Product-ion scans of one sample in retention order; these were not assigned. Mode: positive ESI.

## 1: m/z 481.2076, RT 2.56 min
127.0396 5
136.0747 65
137.0772 5
171.1105 8
193.0972 21
194.0990 6
200.1037 16
213.0509 6
221.0929 12
235.1468 5
251.0682 81
252.0735 14
259.0935 5
261.1562 6
269.0761 14
269.1077 5
289.1550 5
292.1285 13
299.1681 5
303.0753 9
318.0991 18
319.0993 6
335.1729 12
357.1516 10
363.1655 15
385.1838 9
391.1953 17
399.1956 5
412.2022 5
434.2437 19
456.2223 39
457.2234 11
462.2358 100
463.2332 21
466.2019 6
481.2064 43

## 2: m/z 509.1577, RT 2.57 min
121.0303 5
121.0664 6
127.0401 3
134.0593 21
135.0611 3
137.0611 4
145.0482 3
147.0442 10
152.0694 3
162.0555 9
175.0356 4
177.0536 12
178.0551 4
179.0715 5
188.0696 7
231.0998 4
242.1143 10
245.0798 4
251.0671 56
252.0660 5
258.0573 3
258.1138 22
259.1061 6
260.1255 7
269.0779 14
270.0836 5
281.0794 100
282.0818 23
285.1218 3
296.1121 4
297.1168 3
299.0882 24
300.0897 4
325.1372 3
335.1125 5
507.2138 4

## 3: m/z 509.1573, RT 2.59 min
121.0285 10
121.0642 9
121.1006 5
134.0593 56
145.0449 4
147.0428 9
162.0561 13
163.0736 5
177.0548 14
179.0691 9
188.0734 6
203.0704 9
207.0669 6
208.0693 4
231.0495 6
242.1218 4
243.1186 4
245.0807 10
247.0983 6
251.0679 74
252.0708 14
258.1103 29
259.1126 5
260.1255 6
265.1534 4
269.0774 13
281.0784 100
281.1318 4
282.0802 19
283.0876 6
296.1117 12
299.0897 20
314.1331 5
335.1120 6
344.1496 5
345.0940 4

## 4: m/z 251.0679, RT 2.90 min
79.0550 10
82.0725 9
86.0990 11
107.0804 8
108.0523 7
115.0400 9
132.0496 4
133.0655 4
134.0606 8
137.0910 8
143.0857 7
147.1169 6
155.9732 8
159.0695 7
177.0884 8
180.9988 8
185.9850 7
187.1062 6
191.1028 6
191.1456 7
195.0631 10
210.1358 3
213.0954 6
220.1060 7
221.0823 7
223.1661 4
232.0760 8
233.0808 7
241.0825 6
251.0695 100

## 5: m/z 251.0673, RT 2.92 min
85.0284 5
87.0047 7
95.0863 6
111.1070 5
116.9857 7
123.0410 8
134.0616 7
135.1153 6
137.1088 8
139.0717 7
145.0247 5
147.0803 7
149.1062 6
150.0589 3
177.0506 6
180.1370 6
199.0425 7
205.1194 7
206.0193 10
213.0537 4
217.1545 5
232.0746 7
238.0702 7
239.0833 8
244.9968 5
249.1115 7
251.0706 100

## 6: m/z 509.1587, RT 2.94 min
81.0712 3
85.0263 4
97.0638 3
129.0991 3
133.0984 3
134.0585 12
162.0524 7
165.0909 15
166.0925 3
175.0388 6
177.0553 7
184.0679 3
188.0697 8
189.0605 3
200.0743 3
207.0642 24
208.0702 3
217.1138 3
242.1171 39
243.1212 4
245.0818 3
249.1144 4
251.0678 53
252.0752 6
260.1281 10
269.0791 8
281.0781 100
282.0834 16
299.0896 16
300.0904 3
331.1052 4
345.0991 4
346.1287 7
408.6916 3
427.1625 4
489.3260 6

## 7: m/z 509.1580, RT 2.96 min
85.0274 3
134.0610 4
137.0960 4
147.0426 3
159.1111 5
161.0922 3
162.0571 8
163.0748 3
165.0905 17
175.0397 5
177.0545 6
207.0635 23
207.0999 5
208.0662 3
225.1148 5
229.1208 5
240.2041 5
245.0823 9
248.1308 3
251.0679 49
252.0721 8
260.1272 4
269.0828 9
281.0783 100
282.0823 12
299.0925 20
313.0963 3
337.1074 3
346.1290 8
348.1117 4
369.1548 4
387.1642 4
409.1400 3
409.2067 3
427.1559 16
428.1625 3

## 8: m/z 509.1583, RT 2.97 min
107.0511 5
133.1013 6
137.0974 4
147.0408 5
161.0967 15
162.0536 10
163.0717 5
164.0795 5
165.0890 22
175.0392 7
177.0570 7
189.0883 5
190.0866 7
207.0634 12
207.1016 8
225.1129 12
226.1214 4
232.1000 4
251.0682 66
252.0724 13
269.0771 11
281.0780 100
282.0804 20
299.0872 17
300.0945 4
331.1015 6
346.1280 8
369.1133 11
369.1662 5
387.1653 4
409.1481 6
427.1537 59
428.1620 11
456.1851 4
507.3040 5
509.1657 4

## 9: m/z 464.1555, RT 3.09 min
85.0247 3
127.0400 2
145.0509 3
145.1027 2
147.0397 4
177.0527 2
199.1450 3
201.1210 3
205.0527 3
212.0701 3
214.1237 5
219.1053 3
229.0860 3
242.0720 3
242.1156 2
258.0687 2
269.0670 13
272.0549 2
284.1263 6
284.1656 6
287.0785 26
288.0834 6
299.0956 5
300.0922 5
301.0710 12
302.1008 100
302.1373 30
302.1754 6
303.1053 11
303.1387 8
303.1880 3
304.1154 3
325.1320 2
382.1102 2
446.2119 3
464.1576 57

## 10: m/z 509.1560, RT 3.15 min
137.0611 3
167.0654 2
177.0551 3
200.0698 2
207.0657 5
213.0822 2
229.0869 3
244.0946 4
246.1136 3
251.0667 50
252.0740 7
253.0719 2
260.0994 4
269.0774 10
270.0795 3
272.0520 3
275.0420 2
281.0779 100
282.0840 19
283.0843 4
289.0524 2
299.0882 16
300.0518 3
300.0811 3
303.0364 3
318.0595 14
319.0649 3
333.0835 11
334.0910 3
348.1058 33
349.1081 9
350.1021 3
427.1529 2
492.1496 3
507.1832 2
507.2216 2

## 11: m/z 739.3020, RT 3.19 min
109.0271 10
127.0379 23
133.1002 7
137.0588 9
137.0949 40
147.0803 11
161.0957 92
162.0997 16
165.0900 100
166.0941 12
177.0540 16
179.1067 17
189.0906 27
190.0941 10
207.0655 10
207.1012 76
208.1039 7
225.1122 48
251.0662 10
267.1214 8
281.0790 11
333.1351 20
337.1055 11
351.1444 49
352.1491 9
369.1552 98
370.1559 19
387.1641 11
477.1768 14
478.1750 7
495.1865 51
496.1890 16
513.1970 48
514.2012 12
531.2083 69
532.2109 21

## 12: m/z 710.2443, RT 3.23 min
121.0282 9
128.0680 8
137.0621 8
145.0274 26
145.0611 8
150.0912 12
153.0542 12
175.0372 14
177.0536 100
188.0889 11
189.0489 8
190.0888 8
207.0657 68
208.0651 8
211.0951 8
218.1159 8
221.0918 8
245.0864 7
251.0682 16
263.0728 7
265.0864 13
299.1278 7
321.0750 12
325.1028 11
326.1368 44
327.1420 18
353.0996 7
500.1570 11
501.1531 8
530.1650 8
688.4063 8
689.3959 8
694.2544 37
695.2481 25
707.2167 8
707.3929 7

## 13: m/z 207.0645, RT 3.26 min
84.9626 3
91.0532 17
95.0848 2
102.0448 2
105.0360 2
108.0226 2
117.0347 3
119.0476 34
120.0494 2
125.0645 3
130.0406 2
133.0226 2
134.0352 5
146.0572 2
147.0431 34
149.0585 4
151.0422 3
153.0952 3
158.1187 2
161.0214 2
164.0393 7
167.0700 2
175.0383 68
176.0426 10
177.0465 4
177.9458 4
179.0704 10
180.0710 2
181.0119 2
183.0636 3
188.0432 2
189.0600 2
191.0278 3
192.0411 2
200.1072 3
207.0663 100

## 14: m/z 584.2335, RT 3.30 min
85.0268 3
148.0750 3
151.0731 3
174.0525 8
176.0712 4
177.0530 6
179.0700 3
195.0687 3
200.1103 3
202.0494 15
204.0639 5
207.0645 7
221.0582 3
233.0631 3
234.0757 100
235.0793 15
239.0742 3
243.0967 3
259.0937 5
271.0984 3
285.1095 3
290.1388 69
291.1418 13
292.1438 3
304.0425 17
305.0436 3
318.0549 3
319.0692 5
327.1604 20
328.1742 5
334.0910 22
335.0986 5
337.1087 10
452.1936 11
582.1473 15
584.2355 39

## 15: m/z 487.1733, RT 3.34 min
105.0323 3
119.0834 4
127.0393 7
135.0788 5
137.0992 3
145.0291 5
145.1033 5
159.1171 4
161.0580 5
163.0743 10
164.0777 4
177.0551 24
181.0862 3
187.0366 3
189.0513 3
201.0535 5
201.1644 8
203.0667 3
203.1803 3
204.0604 3
205.0867 6
213.0500 3
219.0662 9
219.1732 5
227.0693 5
229.0469 8
229.0845 17
230.0880 7
243.1002 4
259.0960 100
260.1012 15
261.1006 4
325.1114 7
363.1030 8
381.1228 4
485.2385 3

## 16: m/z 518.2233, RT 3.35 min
116.0492 6
119.0837 5
127.0385 3
133.1011 4
134.0592 100
135.0620 13
137.0585 3
143.1059 7
145.0983 5
152.0716 6
159.1173 4
177.0536 4
179.0720 4
189.0496 4
201.0550 6
205.0490 6
205.1572 4
219.1765 3
227.0724 3
229.0483 6
230.0540 3
233.1579 3
253.1259 4
253.1754 3
259.0965 78
260.0964 9
272.1304 11
296.1126 14
323.1008 4
337.1074 3
355.1194 4
458.1655 47
459.1701 11
500.2322 4
516.2814 7
518.2237 8

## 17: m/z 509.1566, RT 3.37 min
89.0597 3
127.0352 4
129.0669 3
145.0266 3
149.0593 5
152.0743 3
165.0898 3
177.0536 4
178.0522 4
229.0909 3
244.0635 3
251.0681 53
252.0729 10
257.0216 3
259.1028 5
260.0926 4
261.1085 3
269.0759 4
279.0926 3
281.0224 3
281.0776 100
282.0821 28
287.0813 7
288.0775 4
299.0879 17
315.0724 22
318.0570 3
332.0797 3
333.0835 27
348.1060 78
349.1111 13
367.1196 3
490.1523 4
507.1822 4
507.2142 7
509.1494 3

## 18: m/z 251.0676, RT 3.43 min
81.0682 4
83.0161 8
109.1006 7
114.9911 7
115.0574 8
123.0424 15
140.9829 9
157.0601 5
164.0760 7
192.0684 12
200.0878 5
202.9936 9
207.1082 7
219.0158 7
233.1574 6
233.1883 7
251.0697 100

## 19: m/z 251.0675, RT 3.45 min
88.0222 5
95.0842 9
105.0123 6
120.0419 9
121.0276 6
123.0432 8
130.0778 6
166.0854 8
171.1174 7
177.0544 7
179.0647 8
195.0643 15
200.9982 7
207.0639 7
215.0575 9
234.0322 5
251.0652 100

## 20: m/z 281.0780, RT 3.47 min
85.0264 5
100.0855 7
105.0328 5
109.9951 6
124.1236 5
159.0406 6
159.0901 9
187.0796 10
189.0030 3
194.0960 4
203.0242 5
218.0815 7
234.1604 5
235.1449 4
236.0693 6
249.0728 2
260.2118 8
272.1410 10
273.9952 4
281.0802 100

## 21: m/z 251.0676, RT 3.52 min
86.0333 9
123.0401 10
125.0925 9
128.0502 11
149.0396 7
163.1317 15
165.0479 12
165.0682 8
177.0508 13
191.0240 9
207.0443 9
225.1219 12
232.2158 9
251.0690 100

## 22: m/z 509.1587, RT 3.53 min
86.0947 4
97.0269 3
121.0265 3
133.0640 3
143.0837 3
145.0271 4
147.0804 3
163.0721 3
166.0653 3
177.0548 4
221.0798 4
229.0884 3
230.0951 3
243.0524 4
249.1144 3
251.0672 55
252.0711 11
258.0751 23
259.0804 4
264.0886 3
269.0825 3
281.0778 100
282.0818 20
289.0510 5
299.0907 12
301.1191 3
344.1115 6
345.1096 3
348.1008 3
390.1154 3
423.1253 28
424.1190 5
506.1660 10
507.1722 7
507.2161 16
509.1649 61

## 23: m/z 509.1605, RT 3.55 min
121.0252 5
145.0291 4
147.0784 4
159.0800 6
165.0911 3
166.0494 6
167.0699 3
175.0735 3
191.0679 7
192.0772 5
206.0625 4
207.0688 3
219.0668 5
246.0771 9
251.0682 61
252.0732 10
253.0997 3
258.0775 8
269.0804 9
273.0748 4
281.0786 100
282.0835 25
289.0531 7
299.0877 21
300.0906 4
345.1040 3
348.1045 3
363.1055 6
372.1077 3
381.1265 4
408.1250 3
423.1263 36
482.1508 5
506.1653 7
507.2181 24
509.1646 56

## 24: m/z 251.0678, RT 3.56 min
111.0076 8
112.9936 7
120.0477 7
121.0844 6
133.1026 6
134.0347 7
147.0513 8
148.1035 3
163.1474 8
179.0509 7
184.0309 11
187.1500 5
193.0815 7
196.1121 8
215.0632 4
216.0744 7
224.0781 7
232.1523 8
248.9075 3
251.0672 100

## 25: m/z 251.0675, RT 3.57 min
81.0695 6
153.0218 4
153.0898 4
175.1111 6
191.0220 7
195.0540 4
196.0654 6
205.1178 6
235.2140 5
251.0675 100

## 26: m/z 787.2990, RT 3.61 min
137.0590 2
143.0682 2
175.0370 3
177.0528 3
207.0658 7
215.1076 2
231.1330 2
233.1203 2
343.0793 2
393.1583 4
394.1497 1
396.1678 2
435.1577 2
453.1730 2
454.1745 2
459.2815 2
495.1824 9
525.1932 5
537.1863 2
538.2032 2
555.2013 21
556.2084 6
557.2064 2
579.2045 3
580.2151 2
597.2160 29
598.2201 10
615.2250 99
616.2277 30
617.2339 6
683.2513 3
684.2601 2
701.2620 49
702.2649 18
703.2662 6
787.2985 100

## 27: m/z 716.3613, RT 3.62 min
112.0717 5
126.0557 8
157.0962 14
167.0786 14
169.1332 7
175.0395 6
177.0554 22
178.0555 6
185.0923 14
197.1254 4
201.1252 5
207.0622 15
217.0913 4
229.0853 4
236.1007 6
242.1084 5
244.1288 7
254.1118 20
282.1445 9
333.1598 5
341.1809 5
351.1672 11
357.2124 6
369.1732 17
385.2023 6
454.2588 5
464.2581 9
482.2617 11
541.2945 7
601.3282 5
688.3602 6
696.3711 6
698.3569 11
699.3663 5
714.3954 21
716.3616 100

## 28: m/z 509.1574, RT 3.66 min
127.0405 2
128.0411 2
137.0619 4
145.0539 2
145.1014 3
147.0422 2
148.0764 2
149.0945 2
163.0744 3
177.0515 2
188.0723 2
243.1439 2
251.0677 61
252.0707 11
253.0689 2
260.0976 2
269.0785 6
281.0791 100
282.0828 10
283.0846 3
299.0867 18
300.0923 4
347.1359 2
391.1129 2
421.1421 2
442.7058 2
451.1671 2
463.2509 2
470.1208 2
491.3091 2
493.2238 2
506.1479 2
507.1702 5
507.2069 4
507.2553 2
507.3107 6

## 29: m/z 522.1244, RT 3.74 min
109.0997 2
131.0838 2
135.1167 2
143.0845 2
149.0997 2
157.0990 3
168.0921 2
171.1150 3
185.1355 2
187.1444 3
207.0692 2
223.1352 3
231.0524 8
232.0531 3
233.1443 2
246.0771 4
256.1340 4
259.1000 3
260.0986 5
265.0843 8
267.1000 4
274.0705 100
275.0713 16
276.0747 3
281.0809 5
287.1959 4
327.2458 2
355.2289 3
373.2400 4
396.2523 3
399.2542 2
441.2555 4
442.2647 3
459.2820 8
460.2790 5
522.1254 57

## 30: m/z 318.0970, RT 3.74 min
106.9790 5
123.1193 4
131.0479 4
149.0776 4
184.0672 4
186.0536 4
188.0629 4
189.0087 4
197.0469 4
227.0709 4
229.0611 5
232.0677 4
232.0982 4
242.0410 6
242.1165 5
246.0378 18
257.0631 6
258.0647 9
259.0970 25
260.0542 13
261.1176 5
267.1924 5
269.1349 4
270.1391 4
286.0695 6
288.0479 29
289.0574 4
294.0459 4
296.0943 8
302.0663 4
303.0736 61
304.0643 4
305.0823 7
306.0868 4
308.2082 6
318.0992 100

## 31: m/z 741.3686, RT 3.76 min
147.0792 23
151.0730 100
152.0795 42
165.0894 39
167.0686 97
173.1318 28
175.0777 90
177.0537 41
177.0896 26
187.1481 23
189.0964 30
191.1062 66
197.0878 23
203.0999 24
207.0639 61
211.0980 29
217.0827 94
218.0909 24
229.0849 33
251.0643 37
299.0880 27
323.0898 23
325.1035 24
355.1204 39
429.2953 27
441.2673 56
457.2928 46
459.2730 29
475.3046 93
476.3098 35
493.3319 23
537.2997 27
538.3124 36
663.3290 24
738.3641 30
739.3436 33

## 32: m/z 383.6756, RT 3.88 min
136.0752 1
194.1189 1
207.0566 1
218.0954 1
257.0804 1
260.1273 1
271.0983 1
273.1348 1
279.1108 1
282.1454 1
298.1301 1
304.1282 2
313.1401 2
314.1443 1
320.1553 1
330.6541 1
340.1531 1
341.1617 1
354.6767 1
360.6718 4
361.1738 2
361.6758 2
368.6700 6
369.1731 2
369.6772 3
370.1824 1
370.6812 1
374.6714 11
375.1711 5
375.6779 1
376.6796 1
383.6758 100

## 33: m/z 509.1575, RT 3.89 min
137.1014 5
147.0512 4
164.9918 5
165.0916 100
166.0989 9
167.0726 4
168.1059 4
174.1359 4
183.0684 4
187.0923 5
210.1171 4
224.1521 4
236.1024 5
251.0681 58
252.0693 15
259.1573 4
260.1346 4
269.0829 4
281.0794 84
282.0801 15
289.0564 4
299.0839 15
300.0927 17
301.1078 5
325.1822 4
337.2407 6
383.0838 5
383.6732 44
384.1748 12
385.6731 4
414.1354 4
471.3243 4
489.2087 7
489.3292 5
490.3320 6
507.2146 11

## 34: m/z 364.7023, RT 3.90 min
86.0960 100
87.1000 9
91.0533 2
109.0976 2
120.0484 3
126.0556 3
135.0762 2
136.0750 26
138.1270 4
139.0842 4
157.0927 4
167.1165 5
185.0873 8
189.1103 2
195.1087 3
199.1802 2
203.1735 2
204.1547 3
212.1207 2
224.1045 11
236.1422 2
242.1149 18
249.1599 3
260.0960 2
260.1783 2
280.1530 2
283.1502 2
307.1887 3
321.1566 2
327.1864 3
332.1673 3
339.1656 4
345.6565 5
355.6981 2
356.1877 2
363.1236 2

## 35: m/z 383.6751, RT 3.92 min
107.0476 2
130.0671 2
167.0665 1
215.0318 2
222.0745 1
229.0857 4
231.0509 1
244.0589 1
256.1013 2
264.1060 2
271.0935 1
288.1517 1
297.1165 1
298.1286 2
298.1590 1
304.1281 3
313.0906 1
313.1432 6
318.1245 2
321.1497 1
326.1591 1
327.1582 1
332.6504 1
340.1558 1
346.1446 1
354.6708 4
360.6666 4
361.1786 2
361.6688 2
368.6686 5
369.1770 2
369.6764 3
370.1805 1
374.6707 14
375.1727 7
383.6756 100

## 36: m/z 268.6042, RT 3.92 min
98.0595 6
107.0928 5
111.0658 5
115.0857 5
117.0316 8
117.0692 5
123.0798 8
123.1157 5
127.0837 7
137.0594 12
145.0290 38
147.0433 7
164.0495 6
170.9376 5
177.0533 100
178.0354 5
178.0597 13
184.0386 5
186.0610 5
201.0422 35
203.0564 5
217.0728 7
229.0361 6
230.0421 6
230.0804 10
235.1177 7
240.0646 9
244.0596 72
245.0609 20
248.1217 12
253.1493 6
257.0682 5
258.0826 5
260.0918 7
264.1467 6
265.1506 25

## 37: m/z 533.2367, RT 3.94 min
81.0693 6
105.0688 6
145.0283 27
177.0534 100
178.0577 6
183.1138 5
195.1146 7
201.0458 10
207.0643 14
209.1345 7
211.1477 6
223.1482 4
229.0365 8
244.0598 88
245.0621 10
248.1268 5
258.0732 11
259.0943 49
260.0974 12
265.1521 13
272.0546 93
273.0610 27
283.1706 9
284.0526 8
288.0823 5
302.0585 5
325.2176 26
326.2271 5
348.0938 5
369.1142 5
405.0841 8
422.1207 16
433.0778 7
448.1016 56
449.1038 7
533.2344 17

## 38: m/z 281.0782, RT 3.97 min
133.0264 6
143.0693 5
154.0803 5
161.1303 4
171.0796 5
182.0510 3
187.1490 7
189.1257 5
196.1129 5
197.1334 5
217.1908 5
218.0608 3
244.0683 6
259.0512 5
263.1163 5
266.1589 9
273.0617 5
281.0811 100

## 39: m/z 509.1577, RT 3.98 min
132.0907 3
137.0615 4
139.0371 2
145.1023 4
165.0896 34
166.0976 9
167.0670 2
169.0969 4
171.0825 2
184.1192 3
187.1483 3
235.1134 3
251.0688 63
252.0709 13
252.1504 3
260.1022 4
266.1271 3
267.0902 3
269.0763 13
281.0785 100
282.0801 12
299.0872 19
299.1368 3
331.1611 2
338.2379 2
343.2338 3
369.2375 3
376.1636 3
414.2117 4
424.1937 3
427.1656 2
442.1888 2
460.2136 2
491.2784 2
506.1988 3
507.2180 12

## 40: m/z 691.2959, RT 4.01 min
121.0272 8
127.0391 12
145.1020 5
147.1181 8
163.0757 11
165.0898 6
169.0995 7
171.0778 12
185.0937 8
189.0980 6
189.1642 19
207.0678 6
209.1322 6
213.1267 8
223.1083 5
227.1428 7
259.1021 5
281.1871 7
291.1711 5
299.1601 6
309.1851 27
310.1889 11
325.2143 7
327.1956 100
328.1961 30
347.1626 13
365.1735 8
379.2315 6
389.2108 23
390.2242 6
407.2222 32
408.2234 12
425.2349 23
426.2397 10
575.2425 14
576.2495 9

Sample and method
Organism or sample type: Citrus sinensis
MS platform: maXis 4G
Preparation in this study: Leaves extracted with ethanol; LC-MS on a maXis 4G QTOF mass spectrometer.
Material: leaf
Method: maXis 4G LC-MS
Extract: ethanol
Dataset: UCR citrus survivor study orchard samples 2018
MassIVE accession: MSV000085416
